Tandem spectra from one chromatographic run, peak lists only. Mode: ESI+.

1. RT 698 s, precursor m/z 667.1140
667.115 100
651.448 15
452.289 12
652.123 7

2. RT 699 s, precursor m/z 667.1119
667.113 100
510.337 10
475.288 8
591.371 6
496.342 6
157.103 6
452.787 5

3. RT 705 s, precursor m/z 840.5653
840.560 100
227.204 27
780.568 8
199.173 5
721.502 4
838.534 4

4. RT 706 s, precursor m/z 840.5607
840.560 100
227.206 24
721.483 7
180.119 6
228.202 6

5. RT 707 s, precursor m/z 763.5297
101.073 100
184.076 87
185.079 11
102.075 5
164.012 4
760.581 3
101.047 3
723.505 3
625.530 3
120.968 2

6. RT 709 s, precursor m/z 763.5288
184.076 100
101.073 65
185.082 10
164.012 5
625.528 4
761.600 3
102.075 3
186.082 3
760.586 3
603.553 2

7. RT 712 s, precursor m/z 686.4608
686.461 100
670.791 5
684.456 4
452.796 4
423.265 4
452.291 4

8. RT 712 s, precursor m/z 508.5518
508.553 100
256.270 7

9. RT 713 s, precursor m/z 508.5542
508.555 100
256.267 7
284.300 6
492.553 2
506.548 2
285.299 1

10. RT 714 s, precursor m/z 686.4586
686.462 100
670.798 4
591.380 3
423.276 3
683.452 3
481.316 3
671.115 3
87.046 3
394.243 3
671.457 2

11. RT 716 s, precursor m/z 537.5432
282.283 100
299.310 30
283.285 20
281.299 17
300.313 7
537.538 4
310.319 3
535.326 2
254.247 2

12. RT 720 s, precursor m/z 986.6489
986.658 100
227.202 32
255.237 9
984.689 6
256.236 5
908.100 5
951.630 5
663.442 4

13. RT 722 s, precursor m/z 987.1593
987.157 100
227.202 23
255.235 8
952.138 4
985.166 4
907.611 3
228.206 3
283.254 3

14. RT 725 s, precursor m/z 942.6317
942.629 100
227.201 19
255.236 12
940.659 3
256.238 3
311.296 2
228.211 2
940.143 2
908.603 2

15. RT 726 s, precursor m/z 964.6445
964.643 100
227.202 23
255.234 15
228.207 4
962.662 4
199.174 4
885.596 3
886.098 3
183.180 3
256.241 2

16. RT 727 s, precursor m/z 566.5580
264.272 100
265.275 22
282.283 19
252.272 12
548.542 5
283.284 3
253.276 2

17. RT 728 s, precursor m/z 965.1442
965.145 100
227.205 11
255.238 6
228.208 4
886.090 4
283.271 3
885.592 3

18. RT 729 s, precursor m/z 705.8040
705.808 100
690.475 9
394.247 7
423.271 7
417.251 6
452.286 6
481.304 4
641.528 4

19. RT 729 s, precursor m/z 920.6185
920.615 100
227.203 21
255.233 11
861.273 4
861.596 4
842.060 3
781.560 3

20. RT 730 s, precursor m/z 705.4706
705.473 100
690.136 9
452.290 8
690.473 8
481.314 8
533.327 8
690.808 7
394.242 6
591.372 6

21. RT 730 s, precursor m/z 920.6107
920.614 100
227.204 15
255.236 11
228.208 6
842.566 3
283.263 3
860.934 3
199.170 3

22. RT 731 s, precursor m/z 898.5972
898.604 100
227.202 12
255.235 7
577.522 3

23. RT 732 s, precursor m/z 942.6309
942.629 100
227.204 15
255.232 8
603.545 4
283.267 4

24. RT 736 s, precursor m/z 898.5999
898.599 100
227.207 11
255.230 6
283.264 6

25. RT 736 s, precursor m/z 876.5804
876.588 100
227.202 18
255.233 9
806.595 9
873.597 9
873.101 8
807.579 5
228.207 5
874.105 5
872.592 4

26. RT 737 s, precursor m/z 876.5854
876.589 100
227.204 15
873.101 10
806.569 9
873.599 8
255.236 8
874.096 8
747.504 5
807.575 5
872.603 4

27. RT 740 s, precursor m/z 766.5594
184.075 100
766.551 25
625.523 18
164.009 16
603.542 12
120.967 9
626.530 9
723.501 8
724.507 5
604.551 5

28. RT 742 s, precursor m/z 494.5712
494.569 100
492.552 29
242.289 7
270.316 4
464.531 3

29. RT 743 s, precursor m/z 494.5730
494.572 100
492.554 35
491.299 5
242.291 4

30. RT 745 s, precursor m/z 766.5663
184.075 100
164.009 19
625.521 13
603.542 12
120.967 8
723.500 8
626.523 5
604.544 5
724.499 4
439.219 4

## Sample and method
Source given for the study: food metagenome
Acquired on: maXis
Preparation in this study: Standard ethanol extraction; C18 reversed-phase UHPLC; Bruker maXis Impact Q-TOF, positive polarity data-dependent MS/MS.
Run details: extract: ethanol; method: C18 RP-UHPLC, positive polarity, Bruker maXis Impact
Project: GFOP - Food - Plate5 meat
MassIVE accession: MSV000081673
